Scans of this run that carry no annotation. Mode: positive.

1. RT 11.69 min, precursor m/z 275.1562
major, > 30 %: 133.0999, 105.0703
moderate, 10–30 %: 119.0853, 145.0994, 187.1448, 147.1158, 91.0528, 69.0683, 81.0678
minor, ≤ 10 %: 131.0932, 159.1161, 201.1746, 85.0641, 79.0624, 95.0972, 183.1164, 247.1676, 211.1542, 212.1485, 169.1100, 173.0964, 99.0444

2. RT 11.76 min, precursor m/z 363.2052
major, > 30 %: 285.1862, 213.1285, 245.1514, 267.1730, 147.0817, 286.1877, 145.0984, 185.1322, 313.1762, 149.1310, 143.0830, 259.1298
moderate, 10–30 %: 303.1970, 173.1285, 95.0838, 161.0941, 219.1349, 257.1831, 268.1761, 131.0852, 214.1279, 249.1652

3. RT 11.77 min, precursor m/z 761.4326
major, > 30 %: 363.2138
moderate, 10–30 %: 331.1914, 364.2185, 345.2061
minor, ≤ 10 %: 317.2101, 332.1891, 313.1797, 285.1821, 333.2349, 365.2211, 245.1493

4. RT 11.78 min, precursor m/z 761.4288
major, > 30 %: 363.2173
moderate, 10–30 %: 331.1891, 364.2189, 317.2116
minor, ≤ 10 %: 345.2010, 332.1980, 379.2034, 365.2318, 285.2095, 313.1829, 245.1554, 346.2100, 318.2344, 303.1897

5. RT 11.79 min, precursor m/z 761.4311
major, > 30 %: 363.2160
moderate, 10–30 %: 331.1905, 364.2189, 345.2057
minor, ≤ 10 %: 317.2101, 332.1986, 313.1764, 365.2204, 379.2104, 346.2053, 318.2199, 381.2364, 349.2316

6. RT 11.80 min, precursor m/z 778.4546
major, > 30 %: 398.2531, 363.2125
moderate, 10–30 %: 399.2553, 331.1909
minor, ≤ 10 %: 364.2178, 381.2333, 400.2442, 361.1841, 317.2095, 380.2364, 396.2324, 400.3300, 285.1798, 398.4460, 397.2542, 233.1335, 401.2037, 379.2128, 345.2614, 377.2446, 734.9538

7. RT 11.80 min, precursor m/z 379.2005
major, > 30 %: 273.1867, 301.1764, 283.1678, 319.1888, 255.1715
moderate, 10–30 %: 227.1836, 231.1007, 231.1337, 274.1852, 175.0921, 147.1111, 287.2071, 315.1892, 302.1936, 131.0878, 361.1967, 93.0689, 199.1484, 284.1722, 232.1066, 157.0992, 228.1820

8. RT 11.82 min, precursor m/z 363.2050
major, > 30 %: 173.1323, 219.1373, 213.1278, 285.1852, 267.1721, 245.1520, 131.0849, 147.0805, 313.1760, 145.0997
moderate, 10–30 %: 303.1922, 286.1906, 163.0770, 257.1892, 137.0600, 255.1746, 117.0713, 185.1304, 191.1066, 189.0904, 174.1313, 177.0882

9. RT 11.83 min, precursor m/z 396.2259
major, > 30 %: 301.1791, 273.1847, 283.1679, 285.1846, 361.2015, 379.2161, 255.1776, 287.1971
moderate, 10–30 %: 333.2063, 302.1837, 227.1777, 274.1882, 303.1910, 245.1532, 317.2018, 313.1784, 187.1067, 213.1276, 265.1577, 315.1866, 362.2079, 131.0845

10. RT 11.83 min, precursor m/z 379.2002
major, > 30 %: 273.1835, 301.1784, 255.1721, 283.1705, 227.1793
moderate, 10–30 %: 231.1031, 274.1869, 287.2024, 217.1204, 302.1825, 284.1701, 203.1050, 175.0739, 361.1958, 189.0930, 333.2043, 185.1298, 315.1997, 245.1559, 256.1830
minor, ≤ 10 %: 147.1150, 237.1647

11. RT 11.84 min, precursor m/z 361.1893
major, > 30 %: 255.1756, 227.1809, 131.0847, 231.0980, 273.1805, 213.1247, 285.1844, 145.1004, 185.1327, 283.1703, 173.1305, 301.1799, 219.1381, 199.1444, 287.2033, 117.0701, 245.1520, 175.0719, 217.1222, 147.0778, 189.0909
moderate, 10–30 %: 228.1782

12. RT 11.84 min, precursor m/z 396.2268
major, > 30 %: 301.1793, 273.1848, 361.2010
moderate, 10–30 %: 255.1762, 283.1685, 333.2095, 379.2108, 287.2002, 302.1810, 227.1808, 285.1820, 231.0986, 274.1901, 362.2044, 315.1968
minor, ≤ 10 %: 319.1859, 189.0873, 275.1927, 263.1272, 231.1353, 217.1227, 380.2146

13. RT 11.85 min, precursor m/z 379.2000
major, > 30 %: 273.1830, 301.1797, 283.1676, 255.1739, 231.1025
moderate, 10–30 %: 227.1794, 274.1850, 287.2011, 189.0915, 237.1641, 315.1938, 302.1871, 175.0744, 131.0846, 217.1211, 199.1478
minor, ≤ 10 %: 284.1738, 203.1082, 333.2068, 263.1294, 361.1993, 147.1148

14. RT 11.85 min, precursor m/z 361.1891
major, > 30 %: 131.0855, 227.1799, 255.1759, 273.1844, 301.1798, 283.1683, 117.0683, 231.1011, 145.1012, 157.0989, 159.1154, 189.0911, 171.1145, 237.1635, 217.1235, 95.0878, 203.1081, 199.1464, 287.2005
moderate, 10–30 %: 175.0756, 173.1306, 185.1319

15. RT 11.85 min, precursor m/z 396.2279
major, > 30 %: 301.1787, 273.1844, 283.1663, 361.2029
moderate, 10–30 %: 333.2061, 227.1766, 379.2101, 302.1831, 287.2023, 274.1866, 255.1727, 285.1808, 362.1996, 231.1050, 275.2001, 263.1272, 189.0875
minor, ≤ 10 %: 319.1854, 245.1500, 315.1991, 257.1854, 334.2159

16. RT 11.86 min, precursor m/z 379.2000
major, > 30 %: 273.1863, 301.1793, 255.1752, 283.1679, 227.1793
moderate, 10–30 %: 231.1015, 287.1997, 274.1872, 302.1833, 217.1220, 284.1726, 315.1941, 189.0912, 175.0750, 333.2047
minor, ≤ 10 %: 117.0693, 263.1263, 237.1635, 199.1473, 131.0848, 256.1778, 185.1315

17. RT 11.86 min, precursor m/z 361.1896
major, > 30 %: 255.1728, 273.1844, 227.1794, 283.1691, 301.1784, 131.0854, 231.1003, 117.0682, 287.1996, 199.1478, 189.0913, 145.1011, 203.1085, 171.1156, 237.1655, 217.1219, 185.1316, 157.0997
moderate, 10–30 %: 175.0779, 173.1306, 119.0872, 95.0856

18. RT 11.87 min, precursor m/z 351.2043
major, > 30 %: 273.1854, 291.1949, 255.1746
moderate, 10–30 %: 227.1783, 245.1882, 274.1868, 175.1100
minor, ≤ 10 %: 185.1323, 133.1009, 171.1187, 256.1792, 147.0807, 165.0908, 145.1001, 151.1140, 135.0808, 292.1972, 237.1635, 107.0848, 137.0972, 157.1010, 221.1149

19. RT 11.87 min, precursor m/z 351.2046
major, > 30 %: 273.1848, 255.1743
moderate, 10–30 %: 245.1873, 291.1938, 227.1783, 274.1886, 175.1123
minor, ≤ 10 %: 263.2000, 147.0789, 292.1965, 256.1778, 228.1829, 135.0787, 131.0874, 237.1609, 246.1881, 171.1160, 193.1223, 199.1464, 147.1182, 137.0953, 165.0911

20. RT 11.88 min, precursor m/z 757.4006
major, > 30 %: 379.2112, 361.2006
moderate, 10–30 %: 362.2024, 380.2158
minor, ≤ 10 %: 363.2102, 381.2202, 333.2022, 301.1819

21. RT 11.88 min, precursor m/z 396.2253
major, > 30 %: 301.1809, 273.1835, 361.1992
moderate, 10–30 %: 302.1842, 333.2047, 379.2105, 283.1701, 255.1746, 287.2003, 227.1812, 263.1268, 231.1002, 274.1885, 362.1985, 315.2023, 217.1188, 285.1803
minor, ≤ 10 %: 256.1788, 257.1954, 284.1691, 303.1906, 275.1974

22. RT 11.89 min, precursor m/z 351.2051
major, > 30 %: 273.1841
moderate, 10–30 %: 255.1741, 291.1965, 227.1779, 245.1894, 274.1870, 175.1110
minor, ≤ 10 %: 135.0793, 237.1654, 292.1974, 256.1763, 228.1844, 147.0795, 119.0845, 193.1243, 145.0996, 263.2000, 131.0831, 137.0965, 133.1025, 199.1485, 305.2100

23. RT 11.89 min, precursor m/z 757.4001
major, > 30 %: 361.2006, 379.2102
moderate, 10–30 %: 380.2161, 362.2043
minor, ≤ 10 %: 381.2231, 363.2130, 301.1789, 333.2034

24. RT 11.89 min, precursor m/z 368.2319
major, > 30 %: 273.1834, 291.1953
moderate, 10–30 %: 255.1727, 274.1906, 245.1884, 292.1983, 227.1813, 305.2041
minor, ≤ 10 %: 193.1236, 175.1144, 319.1902, 351.2241, 263.2029, 131.0856, 135.0801, 165.1263, 333.2018, 337.1984, 123.0848, 173.1330, 320.1854, 147.1142

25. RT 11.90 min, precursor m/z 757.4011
major, > 30 %: 361.2004, 379.2120
moderate, 10–30 %: 380.2125, 362.2055
minor, ≤ 10 %: 363.2188, 381.2224, 333.2087, 301.1805

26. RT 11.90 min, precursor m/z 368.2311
major, > 30 %: 273.1860, 291.1961
moderate, 10–30 %: 255.1755, 245.1890, 274.1877, 227.1805
minor, ≤ 10 %: 305.2116, 292.1999, 351.2141, 135.0855, 237.1615, 193.1248, 319.1900, 256.1749, 147.1206, 185.1299, 131.0838, 247.1809, 177.0884, 333.1973, 337.2007, 301.1895

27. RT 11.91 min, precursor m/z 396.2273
major, > 30 %: 301.1767, 273.1837, 361.2010, 283.1696
moderate, 10–30 %: 333.2061, 302.1820, 287.2002, 255.1727, 379.2086, 227.1801, 274.1815, 231.1046, 315.1949
minor, ≤ 10 %: 380.2138, 217.1226, 334.2111, 275.1920, 284.1744, 231.1409, 285.1806, 245.1491, 319.1905

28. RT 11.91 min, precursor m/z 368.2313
major, > 30 %: 273.1849, 291.1935
moderate, 10–30 %: 245.1887, 227.1773, 255.1719, 274.1886, 305.2107
minor, ≤ 10 %: 292.1984, 147.1134, 319.1868, 193.1241, 351.2119, 301.1764, 93.0658, 256.1803, 243.1700, 275.1926, 221.1106, 337.2118, 157.0981, 203.1077, 149.1242

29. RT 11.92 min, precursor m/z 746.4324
major, > 30 %: 351.2154, 379.2130, 361.2019, 368.2382, 396.2357
moderate, 10–30 %: 352.2161, 380.2112, 362.1984
minor, ≤ 10 %: 369.2427, 397.2363, 353.2231, 381.2260, 349.1932, 363.2132, 352.3153, 349.2356, 398.2475, 396.3752, 667.3920, 367.2395, 335.2278, 363.1462

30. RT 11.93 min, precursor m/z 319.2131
major, > 30 %: 105.0696, 131.0847, 81.0695, 145.1026, 109.1012, 119.0841
moderate, 10–30 %: 143.0877, 273.2216, 127.1109, 137.1349, 95.0846, 85.0631, 173.1304, 93.0684, 255.2151, 171.1119, 274.2180, 185.1280, 133.1011, 157.1019, 132.0875, 187.1498

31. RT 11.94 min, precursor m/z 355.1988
major, > 30 %: 259.1684, 261.1830, 231.1728, 249.1837, 277.1799
moderate, 10–30 %: 260.1694, 291.1934, 241.1647, 213.1702, 217.1557, 189.1603, 95.0842, 175.1519, 151.1098, 125.0911, 245.1488, 243.1759, 151.0758, 203.1340, 139.0780, 245.1748
minor, ≤ 10 %: 145.1017

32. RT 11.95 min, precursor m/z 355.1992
major, > 30 %: 259.1707, 249.1856, 261.1844, 95.0840
moderate, 10–30 %: 231.1762, 243.1713, 217.1544, 260.1713, 291.1935, 277.1800, 109.1008, 241.1635, 289.1746, 215.1796, 245.1531, 277.2134, 250.1854, 271.1659, 133.1003, 199.1465, 161.0981, 262.1877

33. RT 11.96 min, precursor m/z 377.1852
major, > 30 %: 375.1071, 360.0796, 273.1871, 345.0598, 361.0849, 301.1793
moderate, 10–30 %: 255.1744, 231.1040, 346.0731, 283.1666, 227.1751, 281.1478, 217.1217, 271.1674, 299.1631
minor, ≤ 10 %: 171.1168, 175.0766, 253.1632, 362.0952, 265.1588, 203.1107, 93.0681

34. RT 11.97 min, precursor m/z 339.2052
major, > 30 %: 261.1836, 243.1731, 215.1765
moderate, 10–30 %: 145.1013, 271.1693, 245.1562, 262.1872, 159.1161, 244.1775, 217.1550, 191.1103, 289.1849, 119.0873, 179.1073, 133.1013, 225.1653, 125.0929, 121.1038, 199.1439, 189.1657
minor, ≤ 10 %: 69.0311, 246.1539

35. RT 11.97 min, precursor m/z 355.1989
major, > 30 %: 261.1841, 259.1682, 243.1744, 245.1513, 249.1794
moderate, 10–30 %: 231.1761, 95.0846, 289.1766, 307.1860, 260.1775, 262.1880, 291.1917, 241.1514, 271.1739, 187.1448, 145.0997, 244.1780, 277.1807, 215.1796, 250.1968, 213.1651, 119.0837

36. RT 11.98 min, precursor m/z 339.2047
major, > 30 %: 261.1835, 243.1728, 215.1791, 245.1557
moderate, 10–30 %: 271.1718, 262.1863, 119.0855, 159.1144, 145.1012, 217.1620, 191.1063, 225.1667, 135.1164, 95.0879, 187.1053, 289.1796
minor, ≤ 10 %: 173.1347, 107.0853, 109.0965, 177.1259, 147.1179, 205.1223

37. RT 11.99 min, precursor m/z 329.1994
major, > 30 %: 105.0690, 131.0856, 269.1917, 151.1115, 123.1175, 95.0848
moderate, 10–30 %: 119.0472, 149.1365, 145.0996, 119.0835, 93.0711, 107.0872, 195.1140, 171.1138, 132.0851, 109.0998, 135.1169, 159.1152, 133.0981, 279.1741, 187.1100, 181.0971

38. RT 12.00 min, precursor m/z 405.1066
major, > 30 %: 375.0645, 390.0923, 389.0843, 372.0860
moderate, 10–30 %: 357.0592, 391.0950, 347.0731, 376.0716, 373.0858, 329.0593
minor, ≤ 10 %: 344.0919, 299.0569, 341.0628, 371.0696, 343.0384, 358.0735, 361.1290, 373.1549, 377.0782, 392.0928, 374.0853, 345.1079

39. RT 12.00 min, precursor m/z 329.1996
major, > 30 %: 131.0853, 269.1906, 105.0709, 151.1127, 149.1328, 123.1144, 119.0478, 270.1933, 119.0854
moderate, 10–30 %: 109.1012, 93.0683, 95.0857, 121.0647, 133.1042, 251.1779, 121.0996, 81.0677, 107.0834, 201.0902, 209.1300, 159.1139, 109.0639

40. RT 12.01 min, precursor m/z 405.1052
major, > 30 %: 390.0932, 375.0704, 389.0868, 372.0832
moderate, 10–30 %: 391.0960, 347.0766, 357.0594, 376.0691
minor, ≤ 10 %: 373.0856, 344.0854, 329.0583, 341.0646, 358.0599, 359.0720, 361.0842, 345.0660, 348.0773, 374.0812, 377.0849, 360.0757, 299.0525

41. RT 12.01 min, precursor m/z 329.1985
major, > 30 %: 131.0844, 269.1880, 151.1122, 105.0694, 119.0831, 123.1168, 121.0610
moderate, 10–30 %: 251.1744, 93.0692, 119.0498, 95.0844, 270.1891, 171.1161, 159.1168, 133.0998, 149.1340, 201.0949, 81.0686, 173.0966, 121.1004, 107.0856, 109.1013

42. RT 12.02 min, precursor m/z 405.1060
major, > 30 %: 390.0938, 375.0687, 389.0865, 372.0831
moderate, 10–30 %: 391.0956, 347.0759, 357.0580, 376.0753, 373.0881
minor, ≤ 10 %: 344.0893, 329.0692, 358.0648, 341.0646, 361.0937, 345.0887, 392.1012, 343.0460, 360.0783, 374.0882

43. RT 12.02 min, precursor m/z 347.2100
major, > 30 %: 131.0849, 105.0692, 269.1890, 151.1112, 119.0850
moderate, 10–30 %: 145.0999, 149.1331, 123.1166, 251.1789, 93.0699, 159.1154, 171.1166, 270.1911, 121.0636, 107.0863, 121.1009, 157.0995, 132.0906, 133.1022, 95.0861, 81.0699, 297.1805

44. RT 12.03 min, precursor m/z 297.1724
major, > 30 %: 131.0851, 151.1112, 81.0690, 93.0697, 105.0704
moderate, 10–30 %: 107.0869, 149.0971, 171.1151, 123.1144, 132.0892, 143.0820, 133.0973, 109.1014, 121.0632, 157.0991, 199.1091, 119.0488, 79.0528
minor, ≤ 10 %: 97.0637, 91.0555, 123.0718, 261.1593

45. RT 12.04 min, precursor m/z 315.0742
major, > 30 %: 300.0629
moderate, 10–30 %: 301.0664
minor, ≤ 10 %: 168.0068

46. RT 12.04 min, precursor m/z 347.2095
major, > 30 %: 131.0854, 269.1890, 151.1117, 105.0696, 119.0855
moderate, 10–30 %: 149.1325, 145.1015, 171.1158, 251.1788, 159.1175, 279.1744, 93.0704, 123.1178, 121.0648, 121.1008, 95.0855, 157.1013, 270.1900, 81.0689, 109.1014, 133.0986, 297.1879

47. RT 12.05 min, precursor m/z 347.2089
major, > 30 %: 131.0852, 105.0698, 151.1106, 269.1908, 145.0999
moderate, 10–30 %: 119.0861, 149.1321, 171.1125, 159.1174, 123.1166, 93.0688, 251.1788, 121.1005, 133.0999, 95.0842, 297.1813, 201.0890, 195.1155, 279.1725, 149.0952, 81.0700, 132.0881

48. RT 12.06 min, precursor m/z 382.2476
major, > 30 %: 269.1894, 131.0856, 297.1823, 151.1112, 105.0691
moderate, 10–30 %: 119.0871, 149.1316, 251.1827, 145.0989, 285.1865, 270.1951, 107.0843, 301.2114, 201.0951
minor, ≤ 10 %: 171.1205, 187.1120, 298.1848, 119.0529, 279.1721, 302.2156, 303.2343, 121.0618

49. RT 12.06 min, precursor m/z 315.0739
major, > 30 %: 300.0628
moderate, 10–30 %: 301.0641
minor, ≤ 10 %: 168.0072

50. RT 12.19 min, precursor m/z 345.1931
major, > 30 %: 131.0854, 149.0964, 121.1012, 93.0697, 105.0704, 121.0640
moderate, 10–30 %: 267.1725, 119.0853, 171.1170, 277.1582, 157.1020, 143.0860, 107.0847, 185.0933, 147.1156, 145.1048, 132.0851, 150.1009, 151.1111
minor, ≤ 10 %: 199.1145, 122.1029, 185.1358

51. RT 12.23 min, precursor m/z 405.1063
major, > 30 %: 375.0702, 390.0934, 372.0827, 347.0761
moderate, 10–30 %: 376.0741, 389.0869, 391.0960, 359.0770, 373.0840
minor, ≤ 10 %: 344.0892, 357.0611, 341.0651, 360.0779, 348.0764, 345.0853, 329.0687, 343.0433, 361.0919, 377.0801, 358.0614, 313.0685, 392.0977

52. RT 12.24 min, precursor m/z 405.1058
major, > 30 %: 375.0701, 390.0932, 372.0839, 347.0766
moderate, 10–30 %: 389.0856, 359.0757, 376.0722, 391.0972, 373.0873, 344.0868
minor, ≤ 10 %: 341.0656, 357.0599, 348.0798, 343.0443, 360.0806, 329.0645, 345.0871, 361.0906, 377.0792, 358.0656

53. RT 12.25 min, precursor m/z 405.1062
major, > 30 %: 375.0710, 390.0944, 372.0832, 347.0752
moderate, 10–30 %: 376.0755, 389.0853, 391.0959, 359.0748, 344.0875
minor, ≤ 10 %: 373.0913, 357.0591, 341.0649, 360.0746, 348.0807, 343.0466, 329.0655, 361.0903, 377.0750, 358.0625, 345.0931, 392.1066, 313.0739

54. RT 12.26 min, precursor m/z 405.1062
major, > 30 %: 375.0706, 390.0934, 372.0832, 347.0750
moderate, 10–30 %: 389.0858, 391.0963, 359.0767, 376.0753, 344.0886
minor, ≤ 10 %: 373.0838, 341.0638, 357.0633, 360.0778, 348.0777, 343.0465, 345.0918, 361.0879, 329.0668, 377.0797, 392.1050

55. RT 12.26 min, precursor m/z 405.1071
major, > 30 %: 375.0698, 390.0936, 372.0834, 347.0751
moderate, 10–30 %: 391.0967, 389.0871, 376.0746, 359.0759, 344.0862, 373.0878
minor, ≤ 10 %: 341.0638, 357.0615, 360.0780, 348.0782, 329.0650, 343.0513, 361.0899, 345.0905, 377.0762, 313.0686, 358.0671, 374.0848

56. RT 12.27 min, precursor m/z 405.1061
major, > 30 %: 375.0699, 390.0946, 372.0824, 347.0758
moderate, 10–30 %: 359.0758, 389.0858, 391.0969, 376.0732, 344.0876
minor, ≤ 10 %: 373.0864, 357.0609, 341.0663, 329.0671, 348.0788, 360.0767, 343.0481, 345.0885, 361.0881, 392.1050, 377.0791

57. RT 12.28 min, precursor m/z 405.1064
major, > 30 %: 375.0702, 390.0934, 372.0821, 347.0750
moderate, 10–30 %: 389.0858, 376.0747, 391.0962, 359.0763, 344.0882, 373.0874
minor, ≤ 10 %: 357.0587, 341.0650, 360.0820, 348.0798, 343.0467, 361.0898, 329.0655, 345.0965, 313.0701, 377.0776, 392.0983

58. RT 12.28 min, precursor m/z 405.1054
major, > 30 %: 375.0705, 390.0933, 372.0834, 347.0752
moderate, 10–30 %: 376.0746, 391.0962, 389.0866, 359.0759, 344.0880
minor, ≤ 10 %: 373.0872, 341.0628, 357.0591, 360.0804, 348.0802, 329.0682, 343.0450, 361.0881, 345.0892, 392.1020, 377.0768, 358.0612

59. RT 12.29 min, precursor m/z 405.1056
major, > 30 %: 375.0705, 390.0942, 372.0829, 347.0761
moderate, 10–30 %: 389.0856, 359.0756, 376.0740, 391.0963, 344.0863, 373.0861
minor, ≤ 10 %: 357.0601, 341.0638, 348.0805, 329.0672, 343.0448, 360.0796, 361.0885, 377.0785, 345.0915, 358.0629, 392.0969

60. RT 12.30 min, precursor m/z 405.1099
major, > 30 %: 375.0698, 390.0943, 372.0832, 347.0752
moderate, 10–30 %: 389.0858, 376.0741, 359.0762, 391.0979, 344.0880
minor, ≤ 10 %: 357.0594, 373.0878, 341.0638, 348.0750, 329.0652, 360.0764, 343.0432, 361.0905, 345.0917, 377.0761, 392.0936, 371.0730, 358.0613

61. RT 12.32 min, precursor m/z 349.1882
major, > 30 %: 133.0648, 107.0487
moderate, 10–30 %: 145.1015, 173.0922, 134.0693, 121.0634, 93.0684
minor, ≤ 10 %: 243.1699, 271.1643, 131.0511, 253.1593, 91.0546, 165.1323, 151.1162, 189.0859, 201.1392, 147.0808, 213.1198, 185.1312, 81.0708, 109.0959, 69.0319

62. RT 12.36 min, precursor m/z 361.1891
major, > 30 %: 147.0812, 121.0646
moderate, 10–30 %: 121.1015, 93.0694, 283.1697, 148.0838
minor, ≤ 10 %: 95.0855, 255.1803, 149.0967, 161.0968, 201.1214, 265.1572, 284.1685, 131.0873, 123.1139, 267.1686, 183.1216, 315.2032, 125.0933, 203.1460, 316.2126, 199.1472

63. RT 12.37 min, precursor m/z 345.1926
major, > 30 %: 173.1325, 131.0849, 117.0683, 145.1021
moderate, 10–30 %: 105.0688, 93.0694, 119.0855, 107.0881, 147.0803, 151.1119, 269.1895, 267.1718, 174.1346, 201.1322, 219.1434, 95.0854, 121.1015, 123.1154
minor, ≤ 10 %: 211.1459, 186.1337, 121.0620, 187.1102

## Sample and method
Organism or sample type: Eremophila simulans
Acquired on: micrOTOF-Q II
Preparation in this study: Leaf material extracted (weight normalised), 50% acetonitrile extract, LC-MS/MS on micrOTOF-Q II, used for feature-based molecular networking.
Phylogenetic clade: h12
Material: leaf extract
Setting: eremean
Dataset: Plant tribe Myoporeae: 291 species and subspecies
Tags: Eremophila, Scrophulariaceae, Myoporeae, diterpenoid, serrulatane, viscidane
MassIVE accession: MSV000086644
